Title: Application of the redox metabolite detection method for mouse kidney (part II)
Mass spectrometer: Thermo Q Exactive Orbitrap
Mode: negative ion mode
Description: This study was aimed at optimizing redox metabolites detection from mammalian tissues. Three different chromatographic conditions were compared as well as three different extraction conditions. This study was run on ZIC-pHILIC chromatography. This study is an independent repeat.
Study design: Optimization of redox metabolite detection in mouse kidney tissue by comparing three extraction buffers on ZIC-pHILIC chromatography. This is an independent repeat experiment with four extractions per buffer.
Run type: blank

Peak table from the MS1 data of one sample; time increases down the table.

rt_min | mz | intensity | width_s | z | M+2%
17.73 | 240.888 | 2.4e4 | 4 | - | -
17.76 | 239.871 | 3.2e4 | 10 | - | -
17.76 | 94.984 | 2.5e4 | 6 | - | -
17.76 | 255.901 | 2.5e4 | 7 | - | -
17.76 | 96.960 | 2.5e4 | 12 | - | -
17.76 | 265.164 | 2.4e4 | 9 | - | -
17.76 | 482.825 | 2.4e4 | 6 | - | -
17.78 | 254.926 | 2.4e4 | 4 | - | -
17.78 | 197.987 | 4.0e4 | 10 | - | -
17.78 | 241.144 | 3.9e4 | 4 | - | -
17.78 | 236.870 | 3.5e4 | 7 | - | -
17.78 | 154.972 | 3.4e4 | 18 | - | -
17.78 | 370.853 | 3.1e4 | 8 | - | -
17.78 | 410.825 | 3.1e4 | 7 | - | -
17.81 | 169.087 | 5.1e4 | 27 | - | -
17.81 | 276.926 | 3.8e4 | 3 | - | -
17.81 | 150.002 | 3.8e4 | 49 | - | -
17.81 | 270.888 | 3.7e4 | 5 | - | -
17.81 | 127.040 | 3.3e4 | 24 | - | -
17.81 | 316.883 | 3.3e4 | 7 | - | -
17.81 | 416.842 | 3.1e4 | 9 | - | -
17.81 | 269.249 | 2.4e4 | 4 | - | -
17.83 | 96.985 | 3.9e4 | 33 | - | -
17.83 | 169.123 | 3.6e4 | 51 | - | -
17.83 | 292.916 | 3.1e4 | 13 | - | -
17.83 | 223.134 | 3.0e4 | 10 | - | -
17.83 | 137.024 | 2.9e4 | 13 | - | -
17.83 | 111.020 | 2.8e4 | 7 | - | -
17.83 | 128.997 | 2.5e4 | 7 | - | -
17.86 | 255.919 | 4.3e4 | 7 | - | -
17.86 | 476.806 | 3.4e4 | 6 | - | -
17.86 | 342.873 | 3.4e4 | 6 | - | -
17.86 | 125.061 | 2.7e4 | 15 | - | -
17.86 | 178.095 | 2.7e4 | 15 | - | -
17.86 | 416.853 | 2.5e4 | 4 | - | -
17.86 | 322.862 | 2.5e4 | 7 | - | -
17.88 | 155.071 | 3.3e4 | 25 | - | -
17.88 | 530.783 | 2.6e4 | 4 | - | -
17.88 | 278.881 | 2.5e4 | 13 | - | -
17.88 | 382.866 | 2.4e4 | 4 | - | -
17.91 | 328.888 | 5.6e4 | 12 | - | -
17.91 | 234.933 | 3.8e4 | 6 | - | -
17.91 | 392.835 | 3.1e4 | 4 | - | -
17.91 | 88.040 | 3.1e4 | 13 | - | -
17.91 | 370.843 | 2.8e4 | 13 | - | -
17.91 | 105.056 | 2.8e4 | 10 | - | -
17.93 | 299.888 | 4.3e4 | 6 | - | -
17.93 | 187.098 | 3.4e4 | 34 | - | -
17.93 | 102.056 | 3.3e4 | 30 | - | -
17.93 | 121.041 | 3.1e4 | 9 | - | -
17.96 | 134.961 | 2.8e4 | 9 | - | -
17.98 | 182.010 | 4.0e4 | 16 | - | -
17.98 | 362.855 | 3.7e4 | 5 | - | -
17.98 | 131.071 | 3.1e4 | 30 | - | -
17.98 | 116.080 | 2.9e4 | 12 | - | -
17.98 | 280.207 | 2.8e4 | 5 | - | -
18.01 | 372.877 | 3.2e4 | 7 | - | -
18.03 | 111.009 | 3.8e4 | 28 | - | -
18.03 | 156.955 | 3.3e4 | 13 | - | -
18.03 | 287.880 | 2.7e4 | 9 | - | -
18.03 | 300.904 | 2.4e4 | 16 | - | -
18.06 | 185.118 | 3.3e4 | 10 | - | -
18.06 | 103.040 | 3.2e4 | 67 | - | -
18.06 | 111.020 | 2.9e4 | 10 | - | -
18.06 | 114.952 | 2.6e4 | 6 | - | -
18.06 | 103.999 | 2.6e4 | 7 | - | -
18.08 | 260.929 | 5.0e4 | 3 | - | -
18.08 | 198.950 | 3.3e4 | 22 | - | -
18.08 | 197.958 | 3.1e4 | 21 | - | -
18.08 | 163.077 | 2.9e4 | 30 | - | -
18.08 | 141.056 | 2.9e4 | 12 | - | -
18.08 | 172.143 | 2.7e4 | 7 | - | -
18.08 | 160.936 | 2.7e4 | 6 | - | -
18.08 | 240.888 | 2.5e4 | 8 | - | -
18.11 | 378.857 | 3.6e4 | 5 | 1 | -
18.11 | 99.009 | 3.3e4 | 24 | - | -
18.11 | 276.926 | 3.1e4 | 5 | - | -
18.11 | 236.870 | 2.9e4 | 6 | - | -
18.11 | 223.134 | 2.8e4 | 10 | - | -
18.11 | 233.191 | 2.4e4 | 9 | - | -
18.13 | 211.134 | 3.1e4 | 9 | - | -
18.13 | 221.118 | 2.8e4 | 4 | - | -
18.13 | 316.883 | 2.7e4 | 21 | - | -
18.13 | 255.900 | 2.7e4 | 6 | - | -
18.13 | 96.960 | 2.4e4 | 15 | - | -
18.16 | 436.827 | 5.0e4 | 10 | - | -
18.16 | 183.103 | 4.5e4 | 55 | - | -
18.16 | 253.217 | 3.2e4 | 6 | - | -
18.16 | 330.860 | 3.1e4 | 6 | - | -
18.16 | 432.899 | 3.1e4 | 11 | - | -
18.16 | 382.866 | 2.9e4 | 4 | - | -
18.16 | 239.871 | 2.9e4 | 12 | - | -
18.16 | 136.040 | 2.6e4 | 10 | - | -
18.18 | 169.087 | 4.5e4 | 10 | - | -
18.18 | 256.916 | 3.3e4 | 15 | - | -
18.18 | 72.970 | 3.3e4 | 13 | - | -
18.18 | 199.098 | 2.9e4 | 30 | - | -
18.18 | 107.050 | 2.7e4 | 16 | - | -
18.21 | 168.961 | 5.5e4 | 114 | - | -
18.21 | 315.886 | 5.1e4 | 30 | - | -
18.21 | 149.097 | 4.2e4 | 37 | - | -
18.21 | 103.999 | 3.7e4 | 58 | - | -
18.21 | 251.165 | 3.1e4 | 4 | - | -
18.21 | 232.950 | 2.8e4 | 12 | - | -
18.21 | 158.976 | 2.5e4 | 19 | - | -
18.21 | 157.909 | 2.4e4 | 12 | - | -
18.23 | 105.056 | 2.5e4 | 6 | - | -
18.26 | 172.143 | 3.4e4 | 22 | - | -
18.26 | 152.043 | 3.1e4 | 6 | - | -
18.26 | 297.917 | 2.8e4 | 9 | - | -
18.28 | 252.944 | 5.1e4 | 4 | - | -
18.28 | 313.931 | 4.2e4 | 3 | - | -
18.28 | 221.182 | 3.5e4 | 3 | - | -
18.28 | 160.949 | 3.1e4 | 18 | - | -
18.28 | 131.071 | 2.6e4 | 9 | - | -
18.31 | 169.087 | 5.0e4 | 22 | - | -
18.31 | 150.938 | 4.6e4 | 16 | - | -
18.31 | 161.009 | 3.4e4 | 9 | - | -
18.31 | 156.955 | 3.0e4 | 9 | - | -
18.31 | 111.020 | 2.5e4 | 19 | - | -
18.33 | 99.926 | 3.4e4 | 28 | - | -
18.33 | 319.884 | 3.0e4 | 6 | - | -
18.33 | 426.858 | 2.8e4 | 4 | - | -
18.36 | 346.878 | 4.1e4 | 6 | - | -
18.36 | 282.911 | 3.0e4 | 6 | - | -
18.36 | 96.009 | 2.6e4 | 7 | - | -
18.38 | 270.888 | 3.5e4 | 4 | - | -
18.38 | 182.009 | 3.2e4 | 21 | - | -
18.38 | 351.860 | 3.0e4 | 6 | - | -
18.38 | 370.843 | 2.7e4 | 6 | - | -
18.38 | 234.158 | 2.7e4 | 7 | - | -
18.38 | 114.952 | 2.6e4 | 15 | - | -
18.38 | 510.876 | 2.5e4 | 7 | - | -
18.40 | 128.997 | 4.8e4 | 22 | - | -
18.40 | 107.934 | 3.1e4 | 40 | - | -
18.40 | 153.092 | 2.7e4 | 7 | - | -
18.40 | 498.799 | 2.5e4 | 3 | - | -
18.43 | 286.922 | 5.1e4 | 3 | - | -
18.43 | 360.888 | 4.3e4 | 5 | - | -
18.43 | 115.004 | 3.9e4 | 18 | - | -
18.43 | 294.135 | 3.6e4 | 9 | - | -
18.43 | 323.874 | 3.2e4 | 5 | - | -
18.43 | 415.846 | 3.0e4 | 3 | - | -
18.43 | 114.020 | 2.9e4 | 15 | - | -
18.43 | 88.040 | 2.9e4 | 43 | - | -
18.43 | 200.174 | 2.8e4 | 10 | - | -
18.43 | 265.164 | 2.7e4 | 12 | - | -
18.43 | 337.868 | 2.7e4 | 4 | - | -
18.43 | 111.045 | 2.7e4 | 12 | - | -
18.45 | 155.072 | 3.6e4 | 27 | - | -
18.45 | 158.976 | 3.1e4 | 15 | - | -
18.45 | 227.071 | 3.1e4 | 9 | - | -
18.45 | 254.932 | 3.0e4 | 4 | - | -
18.45 | 372.877 | 2.9e4 | 7 | - | -
18.45 | 116.035 | 2.8e4 | 25 | - | -
18.45 | 520.809 | 2.7e4 | 10 | - | -
18.48 | 134.973 | 4.4e4 | 70 | - | -
18.48 | 178.095 | 3.8e4 | 12 | - | -
18.48 | 238.913 | 2.8e4 | 4 | - | -
18.50 | 185.082 | 4.9e4 | 76 | - | -
18.50 | 276.926 | 2.8e4 | 7 | - | -
18.50 | 213.143 | 2.5e4 | 27 | - | -
18.50 | 291.894 | 2.4e4 | 4 | - | -
18.53 | 118.933 | 3.9e4 | 12 | - | -
18.53 | 96.988 | 3.1e4 | 19 | - | -
18.53 | 280.207 | 3.0e4 | 15 | - | -
18.53 | 86.025 | 3.0e4 | 27 | - | -
18.53 | 156.955 | 2.7e4 | 6 | - | -
18.53 | 179.056 | 2.4e4 | 6 | - | -
18.55 | 183.103 | 3.7e4 | 33 | - | -
18.55 | 157.051 | 3.4e4 | 27 | - | -
18.55 | 143.035 | 3.3e4 | 18 | - | -
18.55 | 188.954 | 3.2e4 | 14 | - | -
18.55 | 150.938 | 3.0e4 | 9 | - | -
18.55 | 160.949 | 2.8e4 | 15 | - | -
18.58 | 154.972 | 4.1e4 | 90 | - | -
18.58 | 257.925 | 3.3e4 | 3 | - | -
18.58 | 107.050 | 3.1e4 | 46 | - | -
18.58 | 492.835 | 2.9e4 | 11 | - | -
18.58 | 111.009 | 2.9e4 | 27 | - | -
18.60 | 166.023 | 4.2e4 | 51 | - | -
18.60 | 238.870 | 3.1e4 | 29 | - | -
18.60 | 138.988 | 2.9e4 | 25 | - | -
18.60 | 476.806 | 2.8e4 | 6 | - | -
18.60 | 442.831 | 2.8e4 | 8 | - | -
18.60 | 112.040 | 2.7e4 | 18 | - | -
18.60 | 111.020 | 2.7e4 | 17 | - | -
18.63 | 352.870 | 3.7e4 | 6 | - | -
18.63 | 370.854 | 2.9e4 | 20 | - | -
18.63 | 332.874 | 2.6e4 | 6 | - | -
18.63 | 312.902 | 2.5e4 | 11 | - | -
18.66 | 133.066 | 3.3e4 | 17 | - | -
18.66 | 276.926 | 3.3e4 | 7 | - | -
18.66 | 154.087 | 3.2e4 | 9 | - | -
18.66 | 320.866 | 2.6e4 | 4 | - | -
18.68 | 102.056 | 3.4e4 | 52 | - | -
18.68 | 159.066 | 2.9e4 | 13 | - | -
18.68 | 114.952 | 2.7e4 | 14 | - | -
18.70 | 356.875 | 2.9e4 | 9 | - | -
18.71 | 99.926 | 3.3e4 | 18 | - | -
